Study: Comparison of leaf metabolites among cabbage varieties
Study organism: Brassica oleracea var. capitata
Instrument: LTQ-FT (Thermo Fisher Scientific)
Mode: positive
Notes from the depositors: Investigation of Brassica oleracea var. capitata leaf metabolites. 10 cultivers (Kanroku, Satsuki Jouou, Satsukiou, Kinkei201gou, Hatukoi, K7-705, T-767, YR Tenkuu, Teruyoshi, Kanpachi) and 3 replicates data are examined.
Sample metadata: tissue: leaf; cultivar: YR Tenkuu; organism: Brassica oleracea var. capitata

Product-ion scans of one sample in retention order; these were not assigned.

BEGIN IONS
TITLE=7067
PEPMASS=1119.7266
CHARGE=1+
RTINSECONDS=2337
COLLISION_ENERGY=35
607.2062 25
659.4045 28
777.4504 35
860.0764 34
891.6626 58
1008.5812 34
1010.0134 39
1031.5123 23
1060.4954 100
1075.5610 34
END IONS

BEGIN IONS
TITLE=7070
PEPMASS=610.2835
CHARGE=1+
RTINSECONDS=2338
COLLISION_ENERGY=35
195.1477 17
365.2418 11
368.1660 11
397.2510 93
398.3212 41
436.2287 14
448.2092 100
449.3191 42
577.2650 21
578.3629 14
END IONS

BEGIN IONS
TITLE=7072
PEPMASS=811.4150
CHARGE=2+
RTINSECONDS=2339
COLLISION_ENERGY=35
666.1622 11
680.1029 47
681.0301 9
722.6304 13
736.6476 100
737.4568 22
788.1544 15
793.2078 7
1164.5430 14
1165.5088 13
END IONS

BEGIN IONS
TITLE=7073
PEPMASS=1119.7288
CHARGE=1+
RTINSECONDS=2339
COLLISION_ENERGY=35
485.2891 68
631.6157 81
649.8141 48
811.1194 63
845.0458 100
877.5564 86
930.5546 55
957.4430 60
1034.7338 92
1092.0137 48
END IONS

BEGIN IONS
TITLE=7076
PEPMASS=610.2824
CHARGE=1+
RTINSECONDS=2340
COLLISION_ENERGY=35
195.2087 13
365.2104 11
368.2574 11
397.2806 100
398.2913 23
436.1133 13
448.1905 99
449.2479 22
577.2750 22
578.2531 11
END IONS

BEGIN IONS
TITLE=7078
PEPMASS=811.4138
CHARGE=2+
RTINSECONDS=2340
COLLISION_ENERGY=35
666.1306 17
680.1102 68
680.8633 12
722.6403 17
736.3653 79
736.9852 100
788.1296 27
1065.4829 10
1164.5371 15
1165.5669 17
END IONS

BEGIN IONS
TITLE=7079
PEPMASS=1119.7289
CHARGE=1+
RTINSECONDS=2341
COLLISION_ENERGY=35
602.2812 12
607.7175 34
650.2974 77
737.3237 30
819.7039 13
839.3082 25
916.4487 100
1039.4858 34
1061.8478 61
1102.2998 19
END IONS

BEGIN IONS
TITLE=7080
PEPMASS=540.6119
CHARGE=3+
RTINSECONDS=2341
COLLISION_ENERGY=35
269.1254 9
327.3068 10
481.8806 22
483.3732 9
509.6682 10
522.1585 26
525.6955 12
679.8208 9
727.3769 22
736.5881 100
END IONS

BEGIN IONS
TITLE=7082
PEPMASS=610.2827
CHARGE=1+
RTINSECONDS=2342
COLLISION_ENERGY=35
195.0224 15
365.1721 10
368.2688 10
397.2804 99
398.3571 28
436.1361 14
448.2373 100
449.2509 30
577.2892 21
578.3264 13
END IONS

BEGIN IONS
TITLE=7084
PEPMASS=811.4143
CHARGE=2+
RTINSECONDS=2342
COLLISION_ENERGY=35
666.4905 10
680.0851 45
680.9423 12
722.7341 16
736.6016 100
737.4525 18
788.5649 12
1065.4602 8
1164.5798 13
1165.5776 13
END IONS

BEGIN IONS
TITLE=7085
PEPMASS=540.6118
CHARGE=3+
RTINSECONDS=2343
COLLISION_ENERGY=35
244.9177 12
476.0930 15
491.0923 46
509.6163 47
523.4001 21
525.6153 16
533.4196 20
736.3423 100
737.2290 8
977.3913 11
END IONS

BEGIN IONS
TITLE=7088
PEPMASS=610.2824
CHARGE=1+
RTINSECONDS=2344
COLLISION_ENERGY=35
195.1370 15
365.2844 12
368.1907 11
397.2440 100
398.2530 26
436.2645 12
448.2583 96
449.3168 23
577.3143 22
578.3002 9
END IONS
